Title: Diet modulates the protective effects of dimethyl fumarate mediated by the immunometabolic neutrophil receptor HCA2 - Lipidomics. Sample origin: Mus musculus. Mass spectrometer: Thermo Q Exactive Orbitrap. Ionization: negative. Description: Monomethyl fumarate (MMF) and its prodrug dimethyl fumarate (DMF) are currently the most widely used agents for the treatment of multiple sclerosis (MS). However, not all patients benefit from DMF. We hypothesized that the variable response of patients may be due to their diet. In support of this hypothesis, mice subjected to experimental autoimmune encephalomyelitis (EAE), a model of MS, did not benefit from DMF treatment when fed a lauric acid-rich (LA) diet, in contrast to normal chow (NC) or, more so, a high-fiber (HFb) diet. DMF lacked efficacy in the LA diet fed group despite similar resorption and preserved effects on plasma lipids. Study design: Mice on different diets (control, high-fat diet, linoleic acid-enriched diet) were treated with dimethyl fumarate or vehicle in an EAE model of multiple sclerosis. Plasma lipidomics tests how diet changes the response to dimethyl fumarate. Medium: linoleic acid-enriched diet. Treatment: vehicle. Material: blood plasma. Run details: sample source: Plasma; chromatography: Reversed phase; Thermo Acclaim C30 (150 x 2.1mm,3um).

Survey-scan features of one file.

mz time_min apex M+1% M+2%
629.495 14.61 1.1e5 - -
1068.500 14.61 1.1e5 - -
1074.680 14.61 1.0e5 - -
1319.575 14.61 1.0e5 78 -
982.647 14.61 1.0e5 - -
1687.874 14.61 6.5e4 - -
1162.506 14.61 5.2e4 - -
872.582 14.68 7.0e5 49 -
1016.730 14.68 5.6e5 61 -
940.571 14.68 4.1e5 46 -
1008.558 14.68 3.1e5 58 -
1076.545 14.68 2.4e5 - -
886.616 14.68 1.8e5 50 13
814.601 14.68 1.8e5 50 -
1144.533 14.68 1.7e5 - -
655.510 14.68 1.7e5 - -
962.650 14.68 1.6e5 64 -
1212.519 14.68 1.4e5 - -
656.514 14.68 1.2e5 - -
954.605 14.68 1.1e5 66 -
1090.580 14.68 9.3e4 - -
1098.626 14.68 8.1e4 - -
894.662 14.73 8.3e5 61 14
1030.638 14.73 1.0e5 57 -
1022.593 14.73 8.8e4 - -
1265.600 14.77 6.8e5 64 -
1333.588 14.77 4.5e5 67 -
1211.631 14.77 2.7e5 - -
1402.578 14.77 2.3e5 - -
1119.597 14.77 2.2e5 - -
1078.624 14.77 2.1e5 - -
1146.612 14.77 1.8e5 - -
1279.616 14.77 1.6e5 - -
824.663 14.82 8.6e5 46 -
1942.297 14.82 7.7e5 148 81
870.664 14.82 6.8e5 - -
846.565 14.82 6.1e5 - -
915.635 14.82 5.4e5 - -
2010.284 14.82 5.3e5 102 62
983.620 14.82 4.0e5 - -
1007.664 14.82 3.7e5 68 -
2754.950 14.82 3.4e5 178 -
1075.656 14.82 3.3e5 - -
1037.678 14.82 2.6e5 - -
667.515 14.82 2.5e5 - -
2078.278 14.82 2.5e5 91 -
936.632 14.82 2.5e5 - -
1051.610 14.82 2.4e5 - -
1865.285 14.82 1.6e5 77 -
808.619 14.82 1.5e5 - -
1123.610 14.82 9.5e4 - -
874.665 14.88 6.5e5 63 -
2686.973 14.88 5.7e5 154 -
2112.182 14.88 5.6e5 - -
798.598 14.88 3.1e5 - -
757.596 14.88 2.7e5 60 -
969.688 14.88 2.6e5 57 -
1755.329 14.88 2.5e5 - -
1682.325 14.88 2.4e5 - -
1661.326 14.88 2.3e5 - -
1593.260 14.88 2.3e5 - -
1105.855 14.88 2.3e5 - -
1824.310 14.88 2.2e5 - -
1820.334 14.88 2.0e5 132 -
1728.315 14.88 1.8e5 122 -
1796.302 14.88 1.8e5 86 77
865.642 14.88 1.7e5 - -
2704.949 14.88 1.6e5 - -
2822.944 14.88 1.6e5 175 -
941.637 14.88 1.6e5 - -
1888.322 14.88 1.5e5 - -
2610.950 14.88 1.5e5 - -
985.624 14.88 1.4e5 - -
1011.644 14.88 1.4e5 - -
803.566 14.88 9.4e4 - -
2567.972 14.88 9.3e4 - -
1611.624 14.93 9.9e5 - -
794.651 14.93 7.5e5 - -
2295.569 14.93 7.4e5 167 -
960.706 14.93 7.0e5 - -
2364.562 14.93 4.4e5 - -
293.176 14.93 4.4e5 - -
987.633 14.93 4.3e5 - -
1239.278 14.93 3.8e5 - -
1679.112 14.93 3.4e5 - -
942.653 14.93 3.0e5 58 -
1543.251 14.93 2.6e5 - -
1890.253 14.93 2.0e5 - -
704.561 14.93 1.9e5 - -
651.613 14.93 1.8e5 - -
1525.916 14.93 1.7e5 - -
920.676 14.93 1.6e5 - -
1055.624 14.93 1.6e5 - -
899.689 14.93 1.6e5 - -
971.655 14.93 1.3e5 - -
618.583 15.00 9.1e5 - -
806.609 15.00 8.0e5 53 -
1618.877 15.00 4.9e5 61 -
1675.323 15.00 3.5e5 - -
798.565 15.00 3.4e5 - -
